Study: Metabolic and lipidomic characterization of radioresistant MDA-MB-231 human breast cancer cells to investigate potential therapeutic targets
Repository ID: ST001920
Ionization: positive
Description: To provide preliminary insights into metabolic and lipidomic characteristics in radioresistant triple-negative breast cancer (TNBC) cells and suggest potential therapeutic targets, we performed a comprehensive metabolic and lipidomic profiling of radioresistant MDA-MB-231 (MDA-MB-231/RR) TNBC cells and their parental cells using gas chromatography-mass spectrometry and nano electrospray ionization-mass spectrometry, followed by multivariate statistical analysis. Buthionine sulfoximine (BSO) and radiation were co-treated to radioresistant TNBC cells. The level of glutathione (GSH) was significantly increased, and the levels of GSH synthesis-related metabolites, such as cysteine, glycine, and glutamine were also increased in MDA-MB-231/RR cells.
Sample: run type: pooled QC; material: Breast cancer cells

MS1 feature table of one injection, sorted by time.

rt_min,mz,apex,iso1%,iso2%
1.63,744.5,2.1e4,-,-
1.64,833.8,2.4e4,-,-
1.64,810.4,2.4e4,-,-
1.64,616.5,1.9e4,-,-
1.64,830.2,1.8e4,-,-
1.64,733.7,2.9e4,-,-
1.64,612.7,2.3e4,-,-
1.64,484.9,2.1e4,-,-
1.64,768.3,2.6e4,-,-
1.64,798.6,2.3e4,-,-
1.64,1072.0,2.0e4,-,-
1.64,809.1,1.9e4,-,-
1.64,813.6,1.9e4,-,-
1.64,730.7,1.9e4,51,-
1.64,797.1,1.9e4,-,-
1.64,785.1,3.5e4,-,-
1.64,833.4,2.6e4,-,-
1.64,799.6,2.4e4,-,-
1.64,671.0,2.3e4,-,-
1.64,768.5,2.2e4,-,-
1.64,744.4,2.1e4,-,-
1.64,586.2,2.1e4,-,-
1.64,809.6,2.1e4,-,-
1.64,774.0,1.9e4,-,-
1.65,578.2,2.6e4,-,-
1.65,607.0,2.2e4,-,-
1.65,533.1,2.0e4,-,-
1.65,1039.4,2.0e4,86,-
1.65,817.4,1.9e4,-,-
1.65,685.3,1.9e4,-,-
1.65,814.2,1.8e4,-,-
1.65,773.5,1.8e4,-,-
1.65,746.5,3.5e4,-,-
1.65,775.0,3.2e4,60,-
1.65,615.0,2.5e4,-,-
1.65,985.5,2.3e4,-,-
1.65,562.6,2.1e4,-,-
1.65,596.5,1.9e4,-,-
1.65,831.3,1.9e4,-,-
1.65,480.6,1.9e4,-,-
1.65,733.5,3.8e4,-,-
1.65,775.4,3.3e4,-,-
1.65,748.5,2.4e4,-,-
1.65,772.6,2.1e4,-,-
1.65,1039.5,1.9e4,87,-
1.65,703.7,2.0e4,-,-
1.65,730.4,1.9e4,-,-
1.65,810.1,1.9e4,-,-
1.65,790.2,2.8e4,-,-
1.65,706.3,2.8e4,-,-
1.65,591.6,2.0e4,-,-
1.65,485.1,2.0e4,-,-
1.65,1055.9,1.8e4,-,-
1.66,734.7,2.5e4,-,-
1.66,986.3,2.4e4,-,-
1.66,626.7,2.3e4,-,-
1.66,762.8,2.1e4,-,-
1.66,780.5,2.1e4,-,-
1.66,626.1,2.0e4,-,-
1.66,809.4,2.0e4,-,-
1.66,597.3,2.0e4,-,-
1.66,897.1,1.9e4,-,-
1.66,766.4,1.8e4,-,-
1.66,1058.1,1.8e4,-,-
1.66,822.4,2.7e4,-,-
1.66,563.8,1.9e4,-,-
1.66,1034.8,2.2e4,-,-
1.66,792.6,2.0e4,67,-
1.66,816.4,2.6e4,-,-
1.66,834.8,2.5e4,-,-
1.66,794.4,2.3e4,-,-
1.66,763.1,2.0e4,-,-
1.66,835.3,2.0e4,-,-
1.67,816.5,2.8e4,-,-
1.67,833.8,2.7e4,-,-
1.67,522.6,2.0e4,-,-
1.67,504.7,1.9e4,-,-
1.67,598.2,1.9e4,-,-
1.67,827.3,1.9e4,-,-
1.67,610.4,3.2e4,-,-
1.67,576.4,2.8e4,-,-
1.67,508.7,2.8e4,-,-
1.67,821.4,2.4e4,83,-
1.67,776.1,2.1e4,-,-
1.67,606.9,2.1e4,-,-
1.67,744.7,1.9e4,-,-
1.67,686.1,1.9e4,-,-
1.67,762.5,3.3e4,-,-
1.67,607.3,2.5e4,-,-
1.67,624.6,2.3e4,-,-
1.67,617.0,2.1e4,-,-
1.67,821.1,3.2e4,-,-
1.67,585.1,2.7e4,-,-
1.67,703.4,2.7e4,-,-
1.67,1041.3,2.0e4,-,-
1.67,747.5,1.9e4,-,-
1.67,706.5,2.6e4,-,-
1.67,641.1,2.3e4,-,-
1.67,1070.9,1.9e4,-,-
1.67,984.6,1.9e4,-,-
1.68,799.6,2.6e4,-,-
1.68,773.0,2.2e4,-,-
1.68,842.0,2.0e4,-,-
1.68,564.7,1.8e4,54,-
1.68,820.5,3.2e4,-,-
1.68,721.5,2.4e4,-,-
1.68,504.5,2.1e4,-,-
1.68,641.4,1.9e4,-,-
1.68,807.5,1.8e4,-,-
1.68,783.3,3.3e4,-,-
1.68,832.9,2.9e4,-,-
1.68,577.1,2.8e4,-,-
1.68,1168.3,2.3e4,-,-
1.68,578.3,3.6e4,-,-
1.68,1036.1,3.0e4,-,-
1.68,817.2,2.6e4,-,-
1.68,595.8,2.5e4,-,-
1.68,704.6,2.5e4,-,-
1.68,632.9,2.3e4,-,-
1.68,607.9,2.2e4,-,-
1.68,718.7,2.2e4,-,-
1.68,1033.9,2.2e4,-,-
1.68,809.7,1.8e4,-,-
1.68,585.7,1.8e4,-,-
1.68,594.1,3.2e4,-,-
1.68,626.5,2.9e4,-,-
1.68,1168.5,2.4e4,-,-
1.68,508.8,2.1e4,-,-
1.68,677.2,2.1e4,-,-
1.68,793.0,1.9e4,-,-
1.68,631.1,1.9e4,-,-
1.68,836.5,1.8e4,-,-
1.69,703.5,2.7e4,73,-
1.69,609.7,2.4e4,-,-
1.69,600.6,2.0e4,-,-
1.69,719.9,2.0e4,-,-
1.69,776.6,2.4e4,-,-
1.69,598.4,2.3e4,-,-
1.69,522.3,2.2e4,-,-
1.69,796.5,2.2e4,-,-
1.69,706.6,2.2e4,-,-
1.69,629.8,2.0e4,-,-
1.69,768.5,2.5e4,-,-
1.69,1169.0,2.1e4,-,-
1.69,806.4,2.7e4,70,-
1.69,685.2,2.4e4,-,-
1.69,721.3,2.4e4,-,-
1.69,601.0,2.2e4,-,-
1.69,576.0,2.1e4,-,-
1.69,793.3,1.9e4,-,-
1.69,985.1,2.7e4,-,-
1.69,792.5,2.7e4,53,-
1.69,704.6,2.3e4,54,-
1.69,641.0,2.2e4,-,-
1.70,895.9,3.1e4,71,-
1.70,814.9,2.8e4,-,-
1.70,768.6,2.3e4,-,-
1.70,795.9,2.3e4,-,-
1.70,775.3,2.9e4,-,-
1.70,821.2,2.4e4,-,-
1.70,600.5,2.0e4,-,-
1.70,748.5,2.4e4,-,-
1.70,744.5,2.1e4,70,-
1.70,1039.4,2.0e4,-,-
1.70,810.5,2.4e4,-,-
1.70,824.0,2.2e4,-,-
1.70,1009.7,2.9e4,-,-
1.70,608.7,2.9e4,-,-
1.70,782.8,2.5e4,-,-
1.70,577.6,2.2e4,-,-
1.70,615.5,2.1e4,-,-
1.70,902.6,2.0e4,-,-
1.70,641.7,2.0e4,-,-
1.70,794.9,1.8e4,-,-
1.70,1055.9,1.8e4,-,-
1.71,593.7,3.3e4,-,-
1.71,625.0,2.9e4,-,-
1.71,747.8,2.0e4,-,-
1.71,579.0,3.4e4,-,-
1.71,1071.6,1.9e4,-,-
1.71,1034.4,1.9e4,-,-
1.71,944.1,1.8e4,-,-
1.71,623.2,2.1e4,-,-
1.71,762.1,3.1e4,-,-
1.71,782.3,2.8e4,-,-
1.71,817.1,2.7e4,-,-
1.71,836.1,2.3e4,-,-
1.71,485.1,1.8e4,-,-
1.71,734.5,3.2e4,-,-
1.71,609.3,3.1e4,-,-
1.71,1035.5,2.5e4,-,-
1.71,623.0,2.5e4,-,-
1.71,772.6,2.4e4,-,-
1.71,1007.6,2.0e4,-,-
1.71,1039.0,1.8e4,-,-
1.72,790.3,3.0e4,68,-
1.72,815.3,2.9e4,-,-
1.72,806.5,2.6e4,46,-
1.72,834.0,2.1e4,-,-
1.72,1042.2,1.8e4,-,-
1.72,593.2,3.2e4,-,-
1.72,685.1,2.2e4,-,-
1.72,639.9,2.1e4,-,-
1.72,718.2,2.0e4,-,-
1.72,805.9,1.9e4,-,-
1.72,648.9,2.2e4,-,-
1.72,793.1,2.0e4,-,-
1.72,590.9,2.0e4,-,-
1.72,1015.4,2.0e4,-,-
1.72,1040.4,1.9e4,-,-
1.72,627.0,2.8e4,-,-
1.72,783.5,2.7e4,-,-
1.72,1072.5,1.9e4,67,-
1.72,833.5,1.8e4,-,-
1.72,1010.1,3.1e4,-,-
1.72,1008.8,2.7e4,-,-
1.72,774.4,2.7e4,-,-
1.72,842.4,2.0e4,-,-
1.73,800.0,3.6e4,-,-
1.73,576.6,3.0e4,-,-
1.73,684.1,2.9e4,-,-
1.73,774.8,2.7e4,-,-
1.73,797.1,2.1e4,-,-
1.73,734.5,3.3e4,-,-
1.73,790.6,2.2e4,-,-
1.73,1038.4,2.0e4,-,-
1.73,639.2,1.9e4,-,-
1.73,532.5,2.8e4,-,-
1.73,720.0,2.8e4,-,-
1.73,643.0,2.1e4,-,-
1.73,826.7,2.0e4,-,-
1.73,642.2,1.9e4,-,-
1.73,1035.9,2.5e4,-,-
1.73,826.3,2.3e4,66,-
1.73,625.5,2.1e4,-,-
1.73,1014.8,2.0e4,-,-
1.73,627.5,2.0e4,-,-
1.73,1169.3,1.9e4,70,-
1.73,578.3,3.4e4,52,-
1.73,762.7,3.2e4,-,-
1.73,768.4,3.1e4,-,-
1.73,759.6,2.9e4,-,-
1.73,762.2,2.8e4,-,-
1.73,815.7,2.4e4,-,-
1.73,504.5,2.2e4,-,-
1.73,812.7,2.1e4,-,-
1.73,828.7,1.9e4,-,-
1.74,720.6,3.6e4,-,-
1.74,833.3,2.6e4,-,-
1.74,1041.7,2.6e4,-,-
1.74,808.7,2.4e4,-,-
1.74,707.5,2.3e4,-,-
1.74,783.7,2.2e4,-,-
1.74,836.3,2.0e4,-,-
1.74,832.2,1.8e4,-,-
1.74,1037.7,2.1e4,-,-
1.74,1045.4,1.9e4,-,-
1.74,608.5,3.4e4,-,-
1.74,746.6,3.1e4,-,-
1.74,522.9,2.3e4,-,-
1.74,794.5,2.1e4,-,-
1.74,838.3,2.0e4,-,-
1.74,640.8,1.8e4,-,-
1.74,585.2,2.6e4,-,-
1.74,985.6,2.4e4,-,-
1.74,484.7,1.9e4,-,-
1.75,1014.3,3.0e4,-,-
1.75,531.8,2.5e4,-,-
1.75,895.0,2.2e4,-,-
1.75,830.6,2.0e4,-,-
1.75,599.0,2.0e4,-,-
1.75,744.4,2.5e4,-,-
1.75,822.5,2.5e4,-,-
1.75,1041.8,2.2e4,-,-
1.75,607.9,2.2e4,-,-
1.75,814.4,2.1e4,-,-
1.75,484.9,2.0e4,-,-
1.75,785.5,3.7e4,-,-
1.75,822.3,2.1e4,-,-
1.75,1168.1,1.9e4,-,-
1.75,769.4,3.1e4,60,-
1.75,1034.7,2.3e4,-,-
1.75,777.1,2.0e4,-,-
1.75,720.1,2.8e4,-,-
1.75,615.0,2.4e4,-,-
1.75,577.4,2.3e4,-,-
1.75,747.5,2.2e4,-,-
1.75,706.4,2.1e4,-,-
1.75,844.2,2.0e4,-,-
1.76,784.3,3.0e4,-,-
1.76,805.1,2.9e4,-,-
1.76,1035.4,2.4e4,-,-
1.76,780.5,1.9e4,-,-
1.76,598.9,1.9e4,-,-
1.76,704.4,2.3e4,-,-
1.76,775.4,2.2e4,-,-
1.76,580.2,2.0e4,-,-
1.76,775.7,1.8e4,-,-
1.76,1036.7,2.7e4,-,-
1.76,606.9,2.6e4,-,-
1.76,642.7,2.3e4,-,-
1.76,815.6,2.0e4,-,-
1.76,1043.6,1.8e4,-,-
1.76,985.3,2.9e4,-,-
1.76,1169.7,2.5e4,-,-
1.76,750.3,2.4e4,-,-
1.76,623.0,2.1e4,-,-
1.76,590.9,2.0e4,-,-
1.76,733.5,3.7e4,-,-
1.76,832.7,3.5e4,-,-
1.76,693.8,1.8e4,-,-
1.76,576.5,1.8e4,-,-
1.77,593.7,2.5e4,-,-
1.77,564.1,2.5e4,-,-
1.77,896.8,2.5e4,-,-
1.77,612.7,2.3e4,-,-
1.77,1043.4,2.1e4,-,-
1.77,791.1,2.1e4,-,-
1.77,745.4,2.0e4,-,-
1.77,813.6,2.0e4,-,-
1.77,532.1,2.9e4,-,-
1.77,707.6,2.3e4,-,-
1.77,1169.8,2.1e4,-,-
1.77,797.4,2.1e4,-,-
1.77,823.7,2.6e4,-,-
1.77,985.7,2.2e4,97,-
1.77,812.4,2.2e4,-,-
1.77,565.3,2.0e4,-,-
1.77,1037.3,2.2e4,-,-
1.77,834.5,2.1e4,-,-
1.77,694.1,1.9e4,-,-
1.77,776.3,2.5e4,-,-
1.77,825.0,2.2e4,-,-
1.77,615.0,2.1e4,-,-
1.77,837.4,2.1e4,-,-
1.77,849.7,2.0e4,-,-
1.78,759.3,3.4e4,-,-
1.78,611.4,3.3e4,-,-
1.78,810.6,3.3e4,-,-
1.78,704.1,2.5e4,-,-
1.78,598.7,2.4e4,-,-
1.78,735.4,2.0e4,-,-
1.78,843.1,1.9e4,-,-
1.78,614.4,1.8e4,-,-
1.78,799.9,3.4e4,-,-
1.78,744.4,2.3e4,-,-
1.78,533.2,2.2e4,-,-
1.78,796.1,2.1e4,-,-
1.78,687.9,1.9e4,-,-
1.78,610.2,3.6e4,-,-
1.78,532.2,3.2e4,-,-
1.78,704.5,3.1e4,-,-
1.78,763.4,2.2e4,-,-
1.78,807.2,2.1e4,-,-
1.78,747.4,1.9e4,-,-
1.78,960.9,1.9e4,-,-
1.78,832.0,1.8e4,-,-
1.78,592.9,3.6e4,-,-
1.78,809.8,2.9e4,79,-
1.78,808.6,2.9e4,-,-
1.78,626.8,2.6e4,-,-
1.78,794.4,2.3e4,-,-
1.78,986.2,2.2e4,61,-
1.78,825.2,2.2e4,-,-
1.78,821.9,1.9e4,-,-
1.79,720.0,2.9e4,-,-
1.79,585.1,2.7e4,-,-
1.79,834.0,2.5e4,-,-
1.79,1057.5,2.3e4,-,-
1.79,1034.2,2.0e4,-,-
1.79,1043.9,1.9e4,-,-
1.79,1033.7,1.9e4,-,-
1.79,822.9,3.0e4,-,-
1.79,718.5,2.5e4,-,-
1.79,706.5,2.5e4,-,-
1.79,767.3,2.0e4,-,-
1.79,642.2,1.9e4,-,-
1.79,1073.5,1.9e4,-,-
1.79,537.4,1.9e4,-,-
1.79,782.8,2.8e4,-,-
1.79,615.3,2.1e4,-,-
1.79,600.8,1.9e4,-,-
1.79,1015.3,1.8e4,-,-
1.79,687.0,2.2e4,-,-
1.79,577.2,2.1e4,-,-
1.79,984.7,2.1e4,81,-
1.79,805.4,2.0e4,-,-
1.79,575.5,1.9e4,-,-
1.79,746.3,3.0e4,-,-
1.79,706.7,2.6e4,-,-
1.79,704.8,2.2e4,-,-
1.80,814.7,3.0e4,-,-
1.80,721.7,1.9e4,-,-
1.80,1168.2,1.9e4,-,-
1.80,1041.4,1.8e4,-,-
1.80,781.5,1.8e4,-,-
1.80,1014.3,3.5e4,-,-
1.80,576.6,3.5e4,-,-
1.80,608.9,3.4e4,-,-
1.80,775.3,2.4e4,-,-
